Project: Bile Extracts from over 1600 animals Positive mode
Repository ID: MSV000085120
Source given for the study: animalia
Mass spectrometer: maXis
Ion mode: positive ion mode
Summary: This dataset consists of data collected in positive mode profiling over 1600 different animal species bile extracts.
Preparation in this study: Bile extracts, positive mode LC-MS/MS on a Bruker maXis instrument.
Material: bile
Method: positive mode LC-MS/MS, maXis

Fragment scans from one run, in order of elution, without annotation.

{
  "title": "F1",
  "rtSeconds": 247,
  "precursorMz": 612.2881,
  "MZ": [612.2878, 608.2902, 607.2816, 592.2749, 591.2732, 590.2739, 589.2709, 587.2567, 573.2604, 572.2637, 571.2620, 554.2496, 553.2517, 535.2314],
  "I": [0.02, 0.03, 0.08, 0.02, 0.12, 0.35, 1.00, 0.01, 0.02, 0.07, 0.21, 0.01, 0.02, 0.01]
}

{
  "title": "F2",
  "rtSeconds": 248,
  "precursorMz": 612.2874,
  "MZ": [612.2841, 609.2981, 608.2829, 607.2799, 592.2784, 591.2725, 590.2741, 589.2699, 589.0791, 587.2599, 573.2615, 572.2614, 571.2614, 569.2599, 553.2482, 535.2402, 491.2968, 473.2919],
  "I": [0.02, 0.01, 0.02, 0.08, 0.01, 0.10, 0.32, 1.00, 0.01, 0.01, 0.02, 0.06, 0.21, 0.01, 0.03, 0.01, 0.01, 0.01]
}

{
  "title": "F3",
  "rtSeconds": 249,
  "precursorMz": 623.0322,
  "MZ": [623.0309, 558.0178, 541.0049, 540.0033, 478.9926, 477.9873, 475.9926, 457.9809, 455.9862, 415.9720, 413.9765, 393.9704, 373.9641, 353.9579, 351.9603, 333.9509, 331.9518, 329.9551, 291.9368, 289.9420, 287.9470, 269.9378],
  "I": [1.00, 0.33, 0.14, 0.99, 0.05, 0.43, 0.28, 0.06, 0.23, 0.12, 0.18, 0.26, 0.05, 0.05, 0.12, 0.04, 0.12, 0.04, 0.05, 0.08, 0.04, 0.05]
}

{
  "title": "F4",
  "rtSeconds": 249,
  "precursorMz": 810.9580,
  "MZ": [555.2933, 499.2986, 498.2968, 497.2923, 497.1992, 480.2793, 479.2797, 476.3404, 475.3366, 470.3817, 457.3320, 453.3506, 435.3442, 425.3389, 419.3385, 418.3391, 417.3356, 400.3276, 399.3246, 382.3171, 381.3106, 207.0630],
  "I": [0.10, 0.06, 0.22, 0.56, 0.04, 0.07, 0.21, 0.10, 0.31, 0.05, 0.04, 0.04, 0.04, 0.04, 0.06, 0.30, 1.00, 0.15, 0.46, 0.05, 0.17, 0.04]
}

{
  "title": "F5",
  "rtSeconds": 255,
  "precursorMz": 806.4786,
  "MZ": [509.2918, 499.2920, 498.2965, 497.2912, 495.2984, 494.3005, 493.2965, 479.2825, 476.2892, 475.2884, 431.3514, 418.3366, 417.3331, 414.3412, 413.3387, 400.3277, 399.3242, 396.3297, 395.3286, 381.3138, 289.2166, 123.1180],
  "I": [0.12, 0.06, 0.16, 0.52, 0.11, 0.33, 1.00, 0.13, 0.08, 0.23, 0.11, 0.17, 0.62, 0.09, 0.29, 0.11, 0.35, 0.06, 0.14, 0.08, 0.05, 0.05]
}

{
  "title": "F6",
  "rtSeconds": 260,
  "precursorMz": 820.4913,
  "MZ": [529.3179, 512.3079, 511.3076, 495.2975, 494.2998, 493.2968, 476.2887, 475.2871, 467.3711, 450.3640, 449.3622, 433.3594, 432.3538, 431.3504, 415.3468, 414.3429, 413.3398, 396.3346, 395.3293, 383.3299, 273.2188, 139.1124],
  "I": [0.08, 0.04, 0.11, 0.10, 0.31, 1.00, 0.06, 0.17, 0.09, 0.03, 0.10, 0.03, 0.17, 0.58, 0.05, 0.31, 0.97, 0.05, 0.19, 0.05, 0.04, 0.05]
}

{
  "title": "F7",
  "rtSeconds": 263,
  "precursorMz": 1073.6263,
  "MZ": [515.3021, 511.3071, 508.3155, 507.3118, 505.2980, 498.2953, 497.2916, 493.2984, 489.3015, 479.2810, 445.3639, 431.3494, 429.3352, 428.3586, 427.3547, 418.3385, 417.3343, 413.3394, 409.3438, 399.3229, 395.3297, 273.2209],
  "I": [0.12, 0.28, 0.27, 1.00, 0.11, 0.11, 0.40, 0.12, 0.15, 0.40, 0.14, 0.19, 0.11, 0.15, 0.51, 0.12, 0.38, 0.35, 0.21, 0.14, 0.16, 0.14]
}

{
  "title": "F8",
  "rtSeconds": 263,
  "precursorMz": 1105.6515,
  "MZ": [525.3198, 512.3087, 511.3074, 509.3099, 508.3150, 507.3120, 505.2976, 493.2967, 489.3024, 446.3695, 445.3652, 432.3535, 431.3491, 429.3372, 428.3583, 427.3547, 414.3435, 413.3397, 410.3484, 409.3447, 396.3329, 395.3296],
  "I": [0.08, 0.11, 0.41, 0.08, 0.31, 1.00, 0.07, 0.14, 0.13, 0.06, 0.19, 0.06, 0.24, 0.08, 0.17, 0.59, 0.14, 0.49, 0.06, 0.20, 0.06, 0.17]
}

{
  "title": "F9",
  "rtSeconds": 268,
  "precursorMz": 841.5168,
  "MZ": [525.3265, 509.3180, 508.3140, 507.3127, 490.3025, 489.3018, 479.2824, 446.3745, 445.3702, 428.3577, 427.3542, 410.3445, 409.3453, 401.3468, 397.3477, 391.3423, 328.0865, 327.0739, 325.2517, 273.2176, 271.2045, 255.2051],
  "I": [0.08, 0.08, 0.27, 1.00, 0.05, 0.19, 0.04, 0.05, 0.26, 0.23, 0.62, 0.07, 0.21, 0.04, 0.05, 0.06, 0.09, 0.22, 0.05, 0.10, 0.04, 0.04]
}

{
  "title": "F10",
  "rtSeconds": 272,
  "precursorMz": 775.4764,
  "MZ": [484.2968, 483.2982, 482.2990, 481.2968, 479.2802, 465.2883, 464.2890, 463.2859, 402.3427, 401.3394, 384.3340, 383.3300, 369.2078, 365.3188, 355.1932],
  "I": [0.02, 0.09, 0.31, 1.00, 0.02, 0.02, 0.09, 0.28, 0.06, 0.20, 0.01, 0.04, 0.01, 0.01, 0.02]
}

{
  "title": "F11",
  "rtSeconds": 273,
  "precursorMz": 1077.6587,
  "MZ": [525.3192, 509.3117, 508.3149, 507.3127, 490.3031, 489.3019, 483.2973, 482.2999, 481.2963, 464.2926, 463.2880, 446.3719, 445.3668, 429.3613, 428.3601, 427.3561, 410.3503, 409.3442, 402.3441, 401.3394, 397.3464, 383.3284],
  "I": [0.05, 0.07, 0.30, 0.92, 0.06, 0.15, 0.08, 0.32, 1.00, 0.06, 0.21, 0.06, 0.19, 0.04, 0.21, 0.74, 0.09, 0.25, 0.07, 0.20, 0.06, 0.04]
}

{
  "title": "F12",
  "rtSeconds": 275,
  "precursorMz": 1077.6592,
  "MZ": [525.3265, 509.3137, 508.3184, 507.3116, 490.3054, 489.3018, 483.2985, 482.3018, 481.2968, 464.2903, 463.2881, 446.3695, 445.3659, 429.3636, 428.3595, 427.3552, 410.3478, 409.3453, 402.3415, 401.3400, 397.3473, 383.3297],
  "I": [0.05, 0.09, 0.31, 0.99, 0.05, 0.15, 0.10, 0.29, 1.00, 0.06, 0.19, 0.06, 0.19, 0.05, 0.22, 0.74, 0.09, 0.24, 0.06, 0.21, 0.06, 0.07]
}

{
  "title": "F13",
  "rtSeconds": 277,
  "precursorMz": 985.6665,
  "MZ": [482.3031, 481.2999, 469.3504, 463.2889, 452.3446, 451.3414, 435.3376, 434.3338, 433.3302, 431.3149, 417.3261, 416.3232, 415.3191, 413.3082, 401.3415, 398.3105, 397.3088, 379.2972, 357.2778, 339.2673, 159.1051, 143.1067],
  "I": [0.09, 0.24, 0.05, 0.08, 0.02, 0.06, 0.07, 0.27, 1.00, 0.03, 0.04, 0.21, 0.66, 0.02, 0.06, 0.07, 0.28, 0.07, 0.04, 0.03, 0.08, 0.03]
}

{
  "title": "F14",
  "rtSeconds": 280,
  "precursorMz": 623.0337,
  "MZ": [623.0304, 559.0232, 558.0172, 541.0111, 540.0057, 478.9876, 477.9888, 475.9930, 457.9831, 455.9877, 415.9729, 413.9756, 393.9700, 373.9644, 353.9551, 351.9600, 333.9504, 331.9536, 329.9565, 290.9267, 289.9437, 287.9473],
  "I": [0.89, 0.04, 0.31, 0.13, 1.00, 0.05, 0.35, 0.20, 0.07, 0.20, 0.14, 0.14, 0.27, 0.05, 0.05, 0.08, 0.04, 0.12, 0.04, 0.05, 0.08, 0.05]
}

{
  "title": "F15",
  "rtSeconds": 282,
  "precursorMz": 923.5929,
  "MZ": [922.0106, 483.2987, 482.2994, 481.2962, 464.2905, 463.2882, 408.2783, 407.2713, 402.3439, 401.3391, 390.2700, 389.2684, 383.3285, 372.2596, 371.2580, 354.2499, 353.2451, 353.1937, 335.2341, 271.2084, 271.1705, 245.1541],
  "I": [0.34, 0.10, 0.34, 0.97, 0.17, 0.47, 0.05, 0.09, 0.10, 0.54, 0.08, 0.31, 0.16, 0.26, 1.00, 0.13, 0.54, 0.08, 0.13, 0.07, 0.07, 0.05]
}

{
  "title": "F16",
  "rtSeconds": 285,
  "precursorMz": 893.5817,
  "MZ": [482.3000, 481.2954, 464.2931, 463.2871, 402.3408, 401.3391, 383.3285, 360.2596, 359.2558, 342.2490, 341.2458, 324.2417, 323.2357, 313.2508, 305.2239, 295.2400, 289.2134, 272.2097, 271.2047, 253.1966, 213.1658, 197.1342],
  "I": [0.23, 0.77, 0.12, 0.40, 0.06, 0.26, 0.09, 0.13, 0.50, 0.30, 1.00, 0.21, 0.71, 0.05, 0.18, 0.06, 0.10, 0.06, 0.27, 0.07, 0.07, 0.10]
}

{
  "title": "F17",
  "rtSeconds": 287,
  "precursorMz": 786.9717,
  "MZ": [540.3045, 539.2982, 497.3016, 483.2975, 482.3004, 482.2218, 481.2957, 464.2892, 463.2865, 461.3433, 460.3486, 459.3431, 455.3938, 454.3861, 441.3307, 418.3426, 417.3378, 402.3441, 401.3399, 399.3309, 384.3297, 383.3316],
  "I": [0.07, 0.16, 0.04, 0.11, 0.31, 0.03, 1.00, 0.12, 0.25, 0.03, 0.21, 0.77, 0.03, 0.05, 0.07, 0.04, 0.12, 0.08, 0.33, 0.05, 0.03, 0.11]
}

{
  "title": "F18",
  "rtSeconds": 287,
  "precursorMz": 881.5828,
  "MZ": [482.3118, 481.2957, 464.2957, 463.2864, 459.3405, 401.3369, 383.3311, 365.2684, 348.2619, 347.2558, 331.2541, 330.2521, 329.2472, 327.2318, 312.2347, 311.2352, 293.2215, 289.2140, 272.2047, 271.2020, 253.1967, 189.1610],
  "I": [0.10, 0.27, 0.07, 0.21, 0.06, 0.09, 0.07, 0.08, 0.13, 0.62, 0.05, 0.22, 1.00, 0.05, 0.11, 0.37, 0.07, 0.06, 0.08, 0.83, 0.12, 0.05]
}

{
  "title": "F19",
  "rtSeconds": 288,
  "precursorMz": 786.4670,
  "MZ": [540.2976, 539.3060, 499.2939, 497.2926, 483.3010, 482.3006, 481.2957, 464.2844, 463.2864, 460.3468, 459.3425, 454.3853, 442.3336, 441.3338, 418.3329, 417.3322, 402.3446, 401.3405, 400.3280, 399.3217, 384.3361, 383.3288],
  "I": [0.05, 0.18, 0.02, 0.05, 0.10, 0.29, 1.00, 0.08, 0.24, 0.21, 0.64, 0.05, 0.03, 0.07, 0.05, 0.12, 0.10, 0.31, 0.03, 0.04, 0.03, 0.08]
}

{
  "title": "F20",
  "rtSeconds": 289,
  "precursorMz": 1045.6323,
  "MZ": [975.6563, 540.3059, 539.3027, 534.3454, 497.2934, 494.2964, 493.2966, 491.2823, 483.2979, 482.3033, 481.2967, 463.2896, 459.3441, 454.3849, 453.3554, 435.3449, 417.3341, 413.3394, 402.3442, 401.3396, 399.3250, 383.3274],
  "I": [0.03, 0.04, 0.13, 0.10, 0.12, 0.04, 0.19, 0.04, 0.09, 0.28, 1.00, 0.10, 0.09, 0.06, 0.04, 0.04, 0.18, 0.04, 0.06, 0.22, 0.04, 0.07]
}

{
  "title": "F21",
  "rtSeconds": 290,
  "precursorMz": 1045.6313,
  "MZ": [976.6641, 975.6586, 539.3015, 534.3450, 497.2932, 494.3031, 493.2949, 491.2804, 483.2957, 482.3002, 481.2959, 463.2881, 459.3457, 454.3871, 453.3583, 417.3365, 413.3396, 411.3262, 402.3452, 401.3410, 399.3278, 383.3284],
  "I": [0.03, 0.03, 0.11, 0.11, 0.11, 0.05, 0.14, 0.05, 0.07, 0.25, 1.00, 0.11, 0.06, 0.08, 0.05, 0.11, 0.03, 0.04, 0.07, 0.20, 0.06, 0.06]
}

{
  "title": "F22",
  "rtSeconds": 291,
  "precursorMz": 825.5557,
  "MZ": [483.3024, 482.3006, 481.2966, 465.2872, 464.2897, 463.2858, 463.1702, 402.3442, 401.3389, 384.3320, 383.3304, 369.2110, 365.3246, 355.1859, 274.2240, 273.2216, 255.2101, 231.1748, 161.1327, 159.1190, 147.1162, 145.1005],
  "I": [0.08, 0.31, 1.00, 0.05, 0.17, 0.60, 0.02, 0.08, 0.33, 0.05, 0.16, 0.04, 0.06, 0.05, 0.11, 0.54, 0.12, 0.03, 0.03, 0.03, 0.03, 0.04]
}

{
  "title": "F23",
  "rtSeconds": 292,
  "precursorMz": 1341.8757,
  "MZ": [1035.6497, 1034.6346, 1033.6448, 1033.5913, 954.6745, 953.6805, 953.6332, 937.6616, 936.6757, 935.6586, 500.3169, 499.2970, 484.2975, 483.2973, 482.3027, 481.2960, 479.2789, 464.2868, 463.2839, 402.3432, 401.3418, 383.3257],
  "I": [0.01, 0.04, 0.05, 0.04, 0.03, 0.05, 0.03, 0.01, 0.03, 0.05, 0.02, 0.02, 0.01, 0.08, 0.29, 1.00, 0.02, 0.02, 0.07, 0.06, 0.18, 0.05]
}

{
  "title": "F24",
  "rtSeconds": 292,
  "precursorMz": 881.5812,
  "MZ": [483.2964, 482.3009, 481.2956, 465.2798, 464.2878, 463.2883, 402.3441, 401.3396, 383.3272, 369.2081, 365.3199, 355.1894, 347.2560, 330.2504, 329.2462, 312.2398, 311.2359, 301.2533, 293.2260, 289.2164, 271.2044, 253.1963],
  "I": [0.09, 0.32, 1.00, 0.05, 0.17, 0.51, 0.09, 0.27, 0.09, 0.04, 0.03, 0.04, 0.10, 0.12, 0.47, 0.06, 0.29, 0.04, 0.06, 0.05, 0.14, 0.06]
}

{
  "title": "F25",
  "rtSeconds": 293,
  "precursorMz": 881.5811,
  "MZ": [483.2968, 482.3038, 481.2937, 465.2915, 464.2908, 463.2841, 402.3384, 401.3405, 384.3328, 383.3344, 347.2564, 330.2521, 329.2456, 312.2368, 311.2365, 301.2571, 293.2191, 289.2148, 272.1998, 271.2042, 253.1958, 231.1770],
  "I": [0.09, 0.26, 1.00, 0.07, 0.20, 0.48, 0.12, 0.28, 0.04, 0.13, 0.14, 0.10, 0.56, 0.09, 0.46, 0.07, 0.06, 0.09, 0.05, 0.23, 0.09, 0.04]
}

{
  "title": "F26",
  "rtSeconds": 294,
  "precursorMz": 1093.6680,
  "MZ": [953.6660, 579.3566, 578.3497, 577.3446, 576.4036, 559.3256, 499.3076, 498.4066, 497.3976, 483.3015, 482.2989, 481.2975, 481.1499, 464.2919, 463.2858, 419.3494, 402.3415, 401.3411, 401.2637, 399.3233, 384.3264, 383.3292],
  "I": [0.02, 0.02, 0.04, 0.10, 0.01, 0.01, 0.02, 0.04, 0.09, 0.08, 0.34, 1.00, 0.01, 0.06, 0.15, 0.01, 0.08, 0.27, 0.02, 0.01, 0.01, 0.04]
}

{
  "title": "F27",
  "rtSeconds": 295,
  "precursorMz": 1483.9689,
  "MZ": [1034.6379, 1033.6327, 969.6663, 968.6607, 967.6564, 953.6779, 949.6454, 935.6701, 887.6981, 483.2975, 482.3017, 481.2972, 463.2858, 451.3412, 433.3299, 416.3237, 415.3193, 402.3449, 401.3417, 398.3127, 397.3094, 379.2973],
  "I": [0.10, 0.15, 0.05, 0.12, 0.18, 0.07, 0.07, 0.05, 0.04, 0.08, 0.29, 1.00, 0.05, 0.09, 0.11, 0.08, 0.29, 0.05, 0.12, 0.08, 0.23, 0.09]
}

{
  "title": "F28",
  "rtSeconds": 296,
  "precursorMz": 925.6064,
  "MZ": [922.0054, 484.3056, 483.2971, 482.3008, 481.2964, 465.2884, 464.2909, 463.2870, 403.3462, 402.3425, 401.3391, 384.3350, 383.3292, 375.2752, 374.2758, 373.2726, 365.3209, 357.2708, 356.2658, 355.2617, 337.2514, 247.1692],
  "I": [0.03, 0.02, 0.08, 0.31, 1.00, 0.03, 0.11, 0.37, 0.02, 0.09, 0.34, 0.03, 0.09, 0.03, 0.22, 0.89, 0.03, 0.02, 0.13, 0.50, 0.02, 0.02]
}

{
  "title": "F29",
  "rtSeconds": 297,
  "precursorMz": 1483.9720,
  "MZ": [1034.6396, 1033.6356, 969.6676, 968.6600, 967.6578, 953.6735, 950.6482, 949.6455, 483.2972, 482.3006, 481.2962, 453.3563, 451.3417, 435.3446, 433.3296, 417.3327, 416.3227, 415.3205, 401.3407, 398.3137, 397.3088, 379.2983],
  "I": [0.10, 0.17, 0.13, 0.15, 0.25, 0.08, 0.06, 0.11, 0.09, 0.30, 1.00, 0.15, 0.14, 0.08, 0.16, 0.16, 0.13, 0.45, 0.12, 0.09, 0.33, 0.13]
}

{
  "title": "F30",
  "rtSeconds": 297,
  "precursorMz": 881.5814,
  "MZ": [482.3022, 481.2967, 464.2926, 463.2876, 433.3285, 415.3197, 402.3418, 401.3395, 397.3085, 383.3258, 347.2547, 330.2492, 329.2464, 328.2328, 327.2311, 312.2386, 311.2359, 309.2229, 293.2252, 289.2171, 271.2047, 253.1949],
  "I": [0.33, 1.00, 0.18, 0.58, 0.21, 0.15, 0.13, 0.42, 0.15, 0.11, 0.25, 0.13, 0.79, 0.11, 0.39, 0.21, 0.83, 0.17, 0.16, 0.16, 0.29, 0.13]
}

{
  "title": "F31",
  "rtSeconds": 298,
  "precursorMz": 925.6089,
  "MZ": [922.0150, 483.3013, 482.3009, 481.2971, 465.2809, 464.2903, 463.2863, 402.3445, 401.3398, 391.2812, 384.3322, 383.3313, 375.2777, 374.2765, 373.2730, 365.3243, 356.2641, 355.2623, 337.2528, 247.1658, 245.1525, 231.1766],
  "I": [0.05, 0.08, 0.30, 1.00, 0.04, 0.11, 0.39, 0.08, 0.32, 0.02, 0.03, 0.08, 0.03, 0.21, 0.93, 0.03, 0.13, 0.50, 0.03, 0.02, 0.03, 0.02]
}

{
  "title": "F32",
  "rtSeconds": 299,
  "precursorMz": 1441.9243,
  "MZ": [1035.6543, 1035.6135, 1034.6370, 1033.6321, 1033.5299, 1016.6412, 1015.6376, 954.6769, 953.6783, 936.6636, 935.6676, 499.3078, 483.3008, 482.3033, 481.2975, 463.2798, 433.3284, 402.3393, 401.3418, 384.3313, 383.3260, 373.2710],
  "I": [0.02, 0.02, 0.05, 0.09, 0.02, 0.02, 0.02, 0.04, 0.06, 0.03, 0.04, 0.04, 0.10, 0.34, 1.00, 0.04, 0.02, 0.05, 0.17, 0.02, 0.03, 0.05]
}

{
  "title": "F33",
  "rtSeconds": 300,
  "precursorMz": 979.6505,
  "MZ": [482.3015, 481.2971, 463.2874, 446.3376, 445.3308, 432.3172, 431.3155, 429.2995, 428.3193, 427.3190, 415.3183, 413.3052, 411.2915, 409.3072, 401.3418, 397.3075, 391.2998, 379.2974, 325.2525, 289.2172, 271.2058, 155.1067],
  "I": [0.17, 0.91, 0.37, 0.14, 0.40, 0.14, 1.00, 0.26, 0.11, 0.41, 0.15, 0.36, 0.11, 0.33, 0.24, 0.14, 0.12, 0.11, 0.11, 0.27, 0.30, 0.14]
}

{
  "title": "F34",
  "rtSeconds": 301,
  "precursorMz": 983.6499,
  "MZ": [483.2981, 482.3004, 481.2965, 465.2948, 464.2914, 463.2865, 433.3226, 432.3170, 431.3139, 429.3036, 427.3188, 415.3157, 414.3079, 413.3036, 402.3443, 401.3401, 396.2999, 395.2938, 384.3326, 383.3317, 271.2070, 253.1955],
  "I": [0.09, 0.31, 1.00, 0.03, 0.10, 0.32, 0.05, 0.30, 0.98, 0.04, 0.02, 0.03, 0.09, 0.31, 0.09, 0.30, 0.02, 0.09, 0.02, 0.07, 0.03, 0.02]
}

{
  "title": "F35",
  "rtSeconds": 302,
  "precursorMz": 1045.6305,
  "MZ": [539.2953, 534.3435, 497.2933, 495.3097, 494.3027, 493.2960, 492.2918, 491.2806, 483.2985, 482.2999, 481.2964, 475.2866, 463.2872, 454.3867, 431.3164, 417.3348, 413.3405, 411.3213, 402.3402, 401.3410, 273.2193, 271.2052],
  "I": [0.04, 0.08, 0.08, 0.06, 0.12, 0.44, 0.04, 0.10, 0.09, 0.29, 1.00, 0.05, 0.12, 0.05, 0.04, 0.08, 0.09, 0.05, 0.05, 0.18, 0.04, 0.06]
}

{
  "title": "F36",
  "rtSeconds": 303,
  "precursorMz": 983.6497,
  "MZ": [483.2987, 482.3001, 481.2968, 465.2871, 464.2904, 463.2864, 433.3222, 432.3178, 431.3140, 418.3381, 417.3368, 414.3072, 413.3049, 402.3429, 401.3397, 400.3264, 399.3251, 395.2923, 384.3352, 383.3304, 381.3145, 355.1935],
  "I": [0.09, 0.30, 1.00, 0.03, 0.11, 0.34, 0.03, 0.17, 0.57, 0.04, 0.15, 0.04, 0.13, 0.10, 0.31, 0.02, 0.10, 0.08, 0.02, 0.09, 0.02, 0.02]
}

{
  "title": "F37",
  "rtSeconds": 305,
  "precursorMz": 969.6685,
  "MZ": [483.2967, 482.3004, 481.2957, 464.2910, 463.2867, 454.3598, 453.3548, 435.3446, 433.3281, 419.3403, 418.3379, 417.3344, 415.3193, 401.3363, 400.3273, 399.3237, 397.3088, 383.3267, 382.3163, 381.3131, 271.2038, 143.1073],
  "I": [0.04, 0.11, 0.36, 0.04, 0.11, 0.03, 0.11, 0.09, 0.04, 0.04, 0.29, 1.00, 0.07, 0.11, 0.27, 0.92, 0.05, 0.03, 0.07, 0.23, 0.04, 0.05]
}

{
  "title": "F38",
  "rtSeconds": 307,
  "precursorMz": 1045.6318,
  "MZ": [534.3461, 495.3057, 494.3006, 493.2960, 491.2817, 483.2987, 482.2994, 481.2965, 475.2853, 464.2919, 463.2857, 459.3418, 454.3878, 417.3349, 413.3399, 402.3438, 401.3393, 383.3305, 273.2199, 271.2038, 255.2094, 123.1170],
  "I": [0.05, 0.06, 0.13, 0.45, 0.06, 0.08, 0.28, 1.00, 0.12, 0.07, 0.29, 0.07, 0.08, 0.09, 0.13, 0.08, 0.32, 0.08, 0.11, 0.11, 0.05, 0.07]
}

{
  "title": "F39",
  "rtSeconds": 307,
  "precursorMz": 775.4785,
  "MZ": [484.3001, 483.2978, 482.3000, 481.2957, 465.2873, 464.2904, 463.2852, 403.3433, 402.3441, 401.3410, 384.3365, 383.3312, 369.2083, 365.3179, 355.1943],
  "I": [0.02, 0.09, 0.29, 1.00, 0.03, 0.10, 0.27, 0.01, 0.07, 0.22, 0.02, 0.06, 0.01, 0.02, 0.01]
}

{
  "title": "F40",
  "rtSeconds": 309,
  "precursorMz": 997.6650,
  "MZ": [493.2936, 482.3010, 481.2971, 464.2903, 463.2888, 459.3425, 446.3339, 445.3297, 443.3109, 431.3109, 429.3279, 428.3224, 427.3200, 411.3188, 410.3139, 409.3094, 402.3443, 401.3414, 383.3293, 273.2214, 271.2051, 253.1947],
  "I": [0.05, 0.17, 0.56, 0.06, 0.17, 0.06, 0.24, 0.86, 0.08, 0.06, 0.09, 0.30, 1.00, 0.07, 0.13, 0.41, 0.05, 0.15, 0.09, 0.09, 0.06, 0.06]
}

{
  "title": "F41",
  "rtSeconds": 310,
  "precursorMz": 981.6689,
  "MZ": [493.2959, 483.2995, 482.2993, 481.2968, 464.2873, 463.2883, 445.3296, 431.3147, 430.3369, 429.3333, 427.3230, 417.3361, 415.3203, 413.3350, 413.3108, 412.3264, 411.3248, 402.3443, 401.3381, 393.3128, 383.3271, 271.2061],
  "I": [0.10, 0.10, 0.29, 1.00, 0.09, 0.39, 0.10, 0.23, 0.10, 0.31, 0.08, 0.15, 0.11, 0.14, 0.13, 0.13, 0.41, 0.08, 0.29, 0.20, 0.09, 0.11]
}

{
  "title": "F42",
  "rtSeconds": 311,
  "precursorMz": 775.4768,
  "MZ": [484.3022, 483.3004, 482.3008, 481.2964, 473.3238, 465.2892, 464.2895, 463.2865, 459.3419, 403.3442, 402.3434, 401.3415, 384.3326, 383.3325, 369.2059, 365.3224, 355.1927, 253.1985, 231.1765, 161.1341],
  "I": [0.02, 0.09, 0.31, 1.00, 0.03, 0.03, 0.11, 0.27, 0.02, 0.01, 0.07, 0.22, 0.03, 0.08, 0.02, 0.02, 0.02, 0.01, 0.01, 0.01]
}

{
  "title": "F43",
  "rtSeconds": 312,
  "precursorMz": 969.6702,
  "MZ": [483.2959, 482.3028, 481.2969, 464.2903, 463.2869, 435.3452, 434.3299, 433.3299, 418.3350, 417.3340, 416.3271, 415.3188, 413.3010, 402.3490, 401.3397, 400.3260, 399.3244, 397.3094, 383.3311, 381.3159, 379.3013, 271.2056],
  "I": [0.10, 0.32, 1.00, 0.09, 0.30, 0.09, 0.09, 0.22, 0.23, 0.88, 0.16, 0.58, 0.12, 0.09, 0.33, 0.15, 0.61, 0.29, 0.08, 0.17, 0.14, 0.14]
}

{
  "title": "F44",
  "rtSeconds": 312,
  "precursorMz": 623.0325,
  "MZ": [623.0327, 558.0175, 541.0096, 540.0048, 478.9855, 477.9879, 475.9935, 457.9825, 455.9872, 415.9705, 413.9771, 393.9712, 373.9631, 353.9579, 351.9614, 331.9554, 329.9595, 291.9398, 290.9297, 289.9448, 287.9449, 269.9385],
  "I": [0.90, 0.33, 0.14, 1.00, 0.06, 0.37, 0.24, 0.08, 0.18, 0.13, 0.14, 0.21, 0.05, 0.05, 0.11, 0.13, 0.06, 0.05, 0.05, 0.06, 0.05, 0.05]
}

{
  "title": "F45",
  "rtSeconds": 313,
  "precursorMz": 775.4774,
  "MZ": [484.2914, 483.3010, 482.2996, 481.2965, 473.3235, 465.2843, 464.2938, 463.2871, 459.3485, 403.3461, 402.3456, 401.3403, 384.3349, 383.3265, 369.2040, 365.3232, 355.1927],
  "I": [0.02, 0.10, 0.32, 1.00, 0.01, 0.03, 0.10, 0.30, 0.02, 0.01, 0.07, 0.21, 0.02, 0.08, 0.01, 0.02, 0.02]
}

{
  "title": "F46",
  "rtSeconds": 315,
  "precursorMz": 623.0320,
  "MZ": [623.0306, 558.0148, 541.0088, 540.0055, 478.9887, 477.9890, 475.9947, 457.9829, 455.9863, 415.9738, 413.9778, 393.9724, 373.9657, 353.9571, 351.9588, 331.9548, 291.9369, 290.9290, 289.9449, 287.9470, 269.9374, 190.0512],
  "I": [0.98, 0.37, 0.14, 1.00, 0.05, 0.38, 0.22, 0.06, 0.18, 0.11, 0.13, 0.22, 0.04, 0.06, 0.08, 0.11, 0.05, 0.05, 0.07, 0.06, 0.05, 0.06]
}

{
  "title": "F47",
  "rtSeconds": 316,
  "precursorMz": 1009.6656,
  "MZ": [494.3018, 493.2955, 482.3017, 481.2988, 475.3355, 475.2878, 463.2909, 459.3444, 457.3341, 446.3333, 445.3311, 439.3195, 429.3267, 428.3211, 427.3185, 413.3386, 410.3121, 409.3089, 401.3376, 273.2199, 271.2049, 255.2103],
  "I": [0.09, 0.36, 0.09, 0.34, 0.09, 0.11, 0.10, 0.14, 0.19, 0.19, 0.74, 0.10, 0.08, 0.27, 1.00, 0.12, 0.12, 0.42, 0.12, 0.17, 0.16, 0.10]
}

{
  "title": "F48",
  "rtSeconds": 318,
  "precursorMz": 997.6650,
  "MZ": [493.2959, 483.3028, 482.2999, 481.2969, 464.2891, 463.2876, 459.3439, 447.3357, 446.3312, 445.3298, 443.3133, 429.3263, 428.3242, 427.3189, 414.3418, 413.3401, 410.3133, 409.3086, 401.3381, 383.3282, 273.2209, 271.2051],
  "I": [0.10, 0.08, 0.17, 0.60, 0.07, 0.20, 0.08, 0.06, 0.23, 0.76, 0.11, 0.08, 0.31, 1.00, 0.05, 0.22, 0.12, 0.41, 0.15, 0.08, 0.13, 0.12]
}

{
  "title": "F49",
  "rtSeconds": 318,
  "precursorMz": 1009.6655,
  "MZ": [494.3004, 493.2968, 491.3461, 482.3014, 481.2954, 475.2876, 463.2892, 459.3449, 457.3321, 446.3326, 445.3310, 443.3179, 439.3170, 428.3243, 427.3191, 413.3390, 410.3137, 409.3094, 401.3399, 273.2213, 271.2073, 123.1173],
  "I": [0.11, 0.35, 0.17, 0.10, 0.45, 0.12, 0.12, 0.16, 0.16, 0.21, 0.76, 0.08, 0.09, 0.29, 1.00, 0.13, 0.11, 0.37, 0.10, 0.15, 0.15, 0.09]
}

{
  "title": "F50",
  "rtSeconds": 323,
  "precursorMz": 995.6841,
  "MZ": [494.2997, 493.2971, 483.2981, 482.3007, 481.2971, 475.2847, 464.2907, 463.2867, 445.3297, 443.3481, 429.3361, 427.3234, 426.3428, 425.3400, 413.3397, 411.3227, 408.3358, 407.3300, 401.3411, 393.3141, 273.2193, 271.2043],
  "I": [0.10, 0.27, 0.08, 0.27, 0.93, 0.09, 0.09, 0.32, 0.12, 0.22, 0.23, 0.22, 0.29, 1.00, 0.27, 0.30, 0.13, 0.43, 0.22, 0.11, 0.13, 0.18]
}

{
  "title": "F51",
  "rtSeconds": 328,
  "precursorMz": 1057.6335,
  "MZ": [497.2957, 496.3100, 495.3091, 494.3016, 493.2963, 477.2974, 476.2877, 475.2861, 471.3428, 459.3489, 431.3515, 417.3332, 415.3513, 414.3399, 413.3394, 395.3315, 274.2235, 273.2215, 272.2102, 271.2048, 255.2091, 123.1173],
  "I": [0.04, 0.05, 0.24, 0.31, 1.00, 0.06, 0.07, 0.27, 0.07, 0.06, 0.04, 0.05, 0.06, 0.09, 0.31, 0.08, 0.05, 0.29, 0.05, 0.29, 0.14, 0.17]
}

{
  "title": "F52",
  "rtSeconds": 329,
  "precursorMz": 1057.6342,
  "MZ": [497.2925, 496.3117, 495.3087, 494.2993, 493.2972, 477.3011, 476.2856, 475.2887, 471.3451, 459.3428, 441.3347, 417.3312, 415.3551, 414.3428, 413.3392, 395.3300, 274.2242, 273.2201, 272.2095, 271.2066, 255.2095, 123.1172],
  "I": [0.05, 0.06, 0.21, 0.30, 1.00, 0.08, 0.08, 0.23, 0.05, 0.07, 0.05, 0.07, 0.05, 0.08, 0.26, 0.06, 0.05, 0.22, 0.05, 0.24, 0.10, 0.14]
}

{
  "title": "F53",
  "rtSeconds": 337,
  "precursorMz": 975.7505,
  "MZ": [517.3480, 501.3554, 499.3315, 462.3631, 461.3600, 460.3486, 459.3450, 445.3668, 444.3492, 443.3474, 442.3394, 441.3342, 428.3589, 427.3557, 425.3376, 424.3288, 423.3242, 410.3456, 409.3448, 273.2231, 271.2028, 253.1952],
  "I": [0.09, 0.11, 0.06, 0.08, 0.25, 0.15, 0.48, 0.10, 0.06, 0.18, 0.35, 1.00, 0.19, 0.65, 0.12, 0.18, 0.48, 0.08, 0.21, 0.11, 0.07, 0.07]
}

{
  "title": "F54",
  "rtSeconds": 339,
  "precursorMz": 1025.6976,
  "MZ": [575.3044, 496.3139, 495.3127, 493.2990, 477.3022, 473.3554, 468.4053, 460.3535, 459.3450, 445.3320, 443.3524, 442.3375, 441.3353, 427.3302, 425.3380, 424.3264, 423.3252, 417.3357, 415.3549, 413.3397, 273.2214, 271.2080],
  "I": [0.09, 0.16, 0.49, 0.09, 0.12, 0.18, 0.25, 0.16, 0.49, 0.16, 0.10, 0.32, 1.00, 0.09, 0.11, 0.11, 0.47, 0.08, 0.27, 0.11, 0.08, 0.15]
}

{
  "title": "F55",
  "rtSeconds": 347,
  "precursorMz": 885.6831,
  "MZ": [457.3272, 455.3108, 454.3004, 453.2964, 452.3744, 431.3135, 417.3347, 416.3238, 415.3193, 400.3277, 399.3246, 398.3118, 397.3080, 395.2961, 385.3100, 384.3314, 383.3288, 382.3165, 381.3142, 379.2944, 363.3024, 271.2067],
  "I": [0.14, 0.07, 0.10, 0.44, 0.11, 0.06, 0.13, 0.20, 0.72, 0.29, 1.00, 0.12, 0.38, 0.08, 0.11, 0.06, 0.31, 0.12, 0.41, 0.07, 0.09, 0.06]
}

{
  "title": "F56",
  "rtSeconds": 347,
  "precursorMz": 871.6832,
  "MZ": [454.3025, 453.2986, 443.3125, 417.3351, 415.3185, 403.3176, 401.3367, 400.3292, 399.3236, 397.3072, 386.3131, 385.3080, 384.3337, 383.3293, 382.3169, 381.3134, 368.3015, 367.2981, 365.3203, 363.3017, 273.2227, 271.2068],
  "I": [0.06, 0.31, 0.12, 0.10, 0.13, 0.07, 0.09, 0.30, 1.00, 0.15, 0.14, 0.72, 0.13, 0.44, 0.16, 0.49, 0.07, 0.35, 0.06, 0.10, 0.08, 0.09]
}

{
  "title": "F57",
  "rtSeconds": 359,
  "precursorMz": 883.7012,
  "MZ": [473.3221, 456.3151, 455.3117, 450.3579, 435.3447, 433.3266, 417.3328, 416.3237, 415.3187, 413.3358, 403.3188, 399.3203, 398.3124, 397.3082, 385.3109, 381.3079, 380.3012, 379.2981, 361.2857, 273.2203, 271.2063, 125.0984],
  "I": [0.12, 0.15, 1.00, 0.04, 0.02, 0.05, 0.05, 0.05, 0.16, 0.04, 0.04, 0.08, 0.21, 0.68, 0.02, 0.03, 0.11, 0.31, 0.05, 0.04, 0.03, 0.02]
}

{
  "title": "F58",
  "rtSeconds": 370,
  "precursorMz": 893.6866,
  "MZ": [457.3270, 456.3120, 455.3134, 450.3588, 430.3413, 429.3347, 427.3565, 413.3322, 412.3269, 411.3238, 409.3450, 397.3090, 394.3180, 393.3136, 379.3006, 325.2512, 307.2399, 273.2195, 272.2083, 271.2051, 253.1962, 139.1127],
  "I": [0.05, 0.05, 0.08, 0.05, 0.04, 0.12, 0.11, 0.06, 0.30, 1.00, 0.04, 0.15, 0.10, 0.35, 0.07, 0.13, 0.04, 0.10, 0.12, 0.58, 0.11, 0.05]
}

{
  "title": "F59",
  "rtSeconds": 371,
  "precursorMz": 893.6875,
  "MZ": [457.3280, 456.3173, 455.3181, 450.3596, 445.2542, 429.3335, 427.3511, 413.3387, 412.3281, 411.3239, 409.3437, 397.3090, 395.3270, 394.3183, 393.3151, 325.2518, 273.2197, 272.2119, 271.2055, 253.1934, 139.1134, 111.0820],
  "I": [0.12, 0.06, 0.12, 0.07, 0.11, 0.14, 0.10, 0.25, 0.26, 1.00, 0.06, 0.16, 0.13, 0.08, 0.36, 0.06, 0.10, 0.06, 0.40, 0.09, 0.08, 0.07]
}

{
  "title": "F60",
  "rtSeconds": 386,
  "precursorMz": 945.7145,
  "MZ": [501.3586, 487.3635, 487.2769, 486.3606, 486.2519, 485.3574, 484.3449, 483.3428, 482.3325, 481.3241, 445.3605, 429.3396, 428.3575, 427.3548, 426.3410, 425.3386, 410.3535, 409.3450, 399.3180, 397.3106, 379.2958, 271.2029],
  "I": [0.02, 0.06, 0.01, 0.29, 0.02, 1.00, 0.29, 0.86, 0.02, 0.04, 0.01, 0.02, 0.05, 0.12, 0.02, 0.03, 0.01, 0.03, 0.02, 0.01, 0.01, 0.01]
}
